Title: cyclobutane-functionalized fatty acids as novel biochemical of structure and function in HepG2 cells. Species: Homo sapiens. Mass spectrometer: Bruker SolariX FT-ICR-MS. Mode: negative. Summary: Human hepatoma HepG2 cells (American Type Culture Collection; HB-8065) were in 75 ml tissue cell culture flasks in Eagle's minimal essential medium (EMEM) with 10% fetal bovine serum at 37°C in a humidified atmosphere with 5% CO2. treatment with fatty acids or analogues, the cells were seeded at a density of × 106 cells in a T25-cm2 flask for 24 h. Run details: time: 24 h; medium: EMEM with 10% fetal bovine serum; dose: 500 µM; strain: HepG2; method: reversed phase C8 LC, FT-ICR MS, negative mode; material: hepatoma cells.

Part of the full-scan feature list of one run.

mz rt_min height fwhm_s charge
804.537 23.54 1.9e5 69 -
805.560 23.63 1.2e6 75 -
881.494 23.66 1.7e5 12 1
779.545 23.66 1.5e5 82 -
775.514 23.67 2.1e5 55 -
748.496 23.70 3.9e5 45 1
832.575 23.70 2.0e5 25 -
797.514 23.72 1.4e5 7 -
857.496 23.73 1.3e6 9 1
774.511 23.75 4.2e5 57 -
883.510 23.84 1.9e6 10 1
806.478 23.88 3.0e5 13 -
806.558 23.88 2.5e5 54 -
807.481 23.92 1.9e5 18 -
833.497 23.94 3.8e5 23 -
778.542 23.96 3.0e5 54 -
832.492 23.99 3.4e5 13 -
769.484 24.00 2.6e5 8 -
760.475 24.03 3.0e5 9 1
933.523 24.09 3.5e5 8 1
745.485 24.11 1.7e5 13 -
671.068 24.11 1.5e5 70 -
871.511 24.14 1.6e5 13 -
771.500 24.18 5.1e5 10 1
984.564 24.18 1.4e5 7 1
943.483 24.23 1.5e5 8 -
782.479 24.27 4.1e5 13 1
884.514 24.29 1.5e5 11 -
773.515 24.30 2.5e5 9 -
808.493 24.32 2.8e5 19 1
732.466 24.35 4.0e5 20 1
876.552 24.35 1.4e5 13 -
922.584 24.38 5.1e5 9 1
857.496 24.38 4.3e5 13 -
554.470 24.38 2.6e5 8 1
859.534 24.39 2.1e5 19 -
909.524 24.41 5.7e6 9 1
303.197 24.41 3.3e5 9 3
859.511 24.42 2.5e6 15 1
286.524 24.42 1.5e5 13 3
736.476 24.44 1.3e6 13 1
759.484 24.48 2.0e5 13 -
295.196 24.50 5.6e5 11 3
1772.995 24.51 1.8e5 5 -
885.526 24.53 1.0e7 10 1
953.509 24.53 1.7e5 6 -
442.786 24.53 1.4e5 11 2
760.540 24.54 2.6e5 11 1
758.480 24.57 3.4e5 19 -
907.593 24.57 1.6e5 11 -
851.541 24.57 1.6e5 63 -
721.534 24.57 1.4e5 26 -
686.463 24.59 4.8e5 12 1
850.538 24.61 3.1e5 53 -
906.590 24.61 2.6e5 11 -
897.525 24.61 1.6e5 7 -
733.534 24.64 2.6e5 39 -
935.538 24.67 2.4e5 9 1
924.600 24.67 1.4e5 8 -
858.506 24.69 7.0e5 13 -
712.477 24.73 5.7e5 17 1
744.546 24.75 2.5e5 9 -
873.526 24.76 6.1e5 9 1
797.514 24.76 2.0e5 12 -
834.507 24.82 2.6e6 15 1
747.501 24.84 1.2e6 10 1
563.332 24.84 2.0e5 12 -
1013.595 24.85 1.9e5 9 -
278.188 24.85 1.5e5 14 3
861.527 24.87 1.4e6 11 1
1038.608 24.87 1.6e5 13 -
773.515 24.87 1.5e5 14 -
799.530 24.88 2.8e5 7 -
764.496 24.88 2.3e5 13 -
919.485 24.88 1.8e5 11 1
1012.593 24.90 3.0e5 8 -
762.473 24.90 1.7e5 7 -
750.490 24.93 1.7e5 13 -
762.490 24.94 2.0e6 12 1
921.501 24.94 2.4e5 10 -
937.553 24.94 2.1e5 8 1
911.540 24.99 2.7e6 9 1
788.504 24.99 2.2e6 11 1
303.869 24.99 1.5e5 9 3
784.495 25.02 4.8e5 32 -
788.523 25.02 1.8e5 9 -
1677.012 25.03 1.7e5 4 1
885.526 25.05 2.7e6 9 1
295.196 25.05 1.5e5 10 3
599.490 25.11 2.2e5 11 -
295.868 25.12 7.4e5 10 3
1776.017 25.12 2.4e5 8 1
955.524 25.12 1.8e5 16 -
443.794 25.12 1.8e5 10 2
887.541 25.14 1.2e7 10 1
758.480 25.14 2.5e5 22 -
1628.004 25.14 2.2e5 9 -
925.555 25.14 1.6e5 12 -
582.500 25.15 1.8e6 11 1
785.498 25.17 2.2e5 30 -
950.614 25.20 3.2e5 9 1
1653.020 25.20 1.4e5 15 -
734.353 25.21 1.5e5 6 -
810.509 25.24 2.5e6 14 1
1550.974 25.24 1.7e5 12 -
270.187 25.24 1.5e5 15 3
875.542 25.26 3.7e5 12 1
901.556 25.26 2.0e5 11 1
739.466 25.26 1.4e5 10 -
254.851 25.27 3.2e5 6 3
1549.974 25.30 2.3e5 9 -
246.179 25.32 6.9e5 10 3
863.542 25.32 5.6e5 12 1
369.262 25.32 1.7e5 13 2
765.476 25.32 1.4e5 11 -
738.492 25.33 1.1e7 13 1
246.178 25.33 6.8e5 11 3
1477.955 25.33 2.4e5 10 1
1503.966 25.36 5.2e5 9 1
1529.985 25.36 4.9e5 9 1
1525.975 25.36 2.3e5 14 -
254.851 25.38 7.5e5 8 3
761.499 25.38 6.4e5 22 -
382.270 25.38 2.0e5 12 2
764.505 25.39 1.4e7 12 1
1454.959 25.39 1.8e5 11 -
686.462 25.41 1.9e5 15 -
832.490 25.41 1.7e5 19 1
760.496 25.42 1.3e6 25 -
584.516 25.42 2.1e5 9 -
611.478 25.42 1.7e5 15 -
789.508 25.42 1.6e5 13 -
254.851 25.45 7.2e5 8 -
773.515 25.45 2.0e5 13 -
762.501 25.45 1.5e5 13 -
724.314 25.47 5.1e5 9 1
948.518 25.48 2.9e5 11 1
939.569 25.48 2.0e5 11 1
798.509 25.48 1.7e5 58 1
1066.636 25.50 7.9e5 8 1
1453.956 25.50 1.8e5 15 -
1040.622 25.51 5.8e5 7 1
688.478 25.53 2.3e6 14 -
947.514 25.53 5.4e5 9 -
950.514 25.54 1.4e5 9 -
786.510 25.56 1.3e6 22 1
238.178 25.56 4.0e5 6 -
836.524 25.57 1.2e6 19 1
689.481 25.59 1.1e6 14 1
824.523 25.59 1.4e5 17 -
889.557 25.60 2.4e6 11 1
1430.960 25.60 2.0e5 13 1
1403.946 25.60 1.6e5 7 -
775.531 25.62 3.5e5 10 1
1277.760 25.62 2.5e5 11 1
717.502 25.62 1.6e5 19 -
714.493 25.63 9.1e6 13 1
238.178 25.63 5.2e5 10 3
357.262 25.63 1.4e5 13 2
726.492 25.65 3.2e5 13 1
1429.957 25.65 2.5e5 12 -
827.083 25.65 1.6e5 117 -
1480.970 25.65 1.6e5 21 -
246.850 25.66 3.3e5 5 -
1455.973 25.66 2.4e5 14 -
687.483 25.66 1.7e5 7 -
304.541 25.68 4.6e5 5 3
1251.748 25.68 1.9e5 11 -
1024.628 25.69 2.3e5 10 1
1629.018 25.69 2.1e5 11 1
913.555 25.72 9.9e6 9 1
814.519 25.72 2.4e6 12 1
752.506 25.72 7.6e5 18 1
246.850 25.72 5.1e5 4 3
1252.752 25.72 1.9e5 8 -
456.803 25.72 1.5e5 10 -
1655.035 25.74 2.3e5 10 1
743.516 25.74 2.3e5 17 -
981.539 25.74 2.0e5 8 -
1555.996 25.74 1.9e5 8 -
740.507 25.75 9.1e6 22 1
1482.988 25.75 2.1e5 16 -
1456.979 25.75 2.0e5 11 -
1729.036 25.75 1.8e5 7 1
246.850 25.77 5.7e5 11 3
812.525 25.78 2.2e6 45 1
853.557 25.80 3.1e5 44 -
884.605 25.80 1.9e5 89 -
1553.999 25.80 1.7e5 14 -
1054.637 25.81 2.6e5 7 1
1531.996 25.83 1.8e5 17 -
778.544 25.83 1.5e5 11 -
713.520 25.83 1.5e5 6 -
1003.597 25.84 2.4e5 11 1
762.512 25.84 1.5e5 29 -
778.520 25.86 2.3e5 10 1
722.497 25.87 3.4e5 10 1
610.531 25.89 4.5e5 10 1
748.512 25.90 4.3e5 11 1
762.384 25.90 1.6e5 6 -
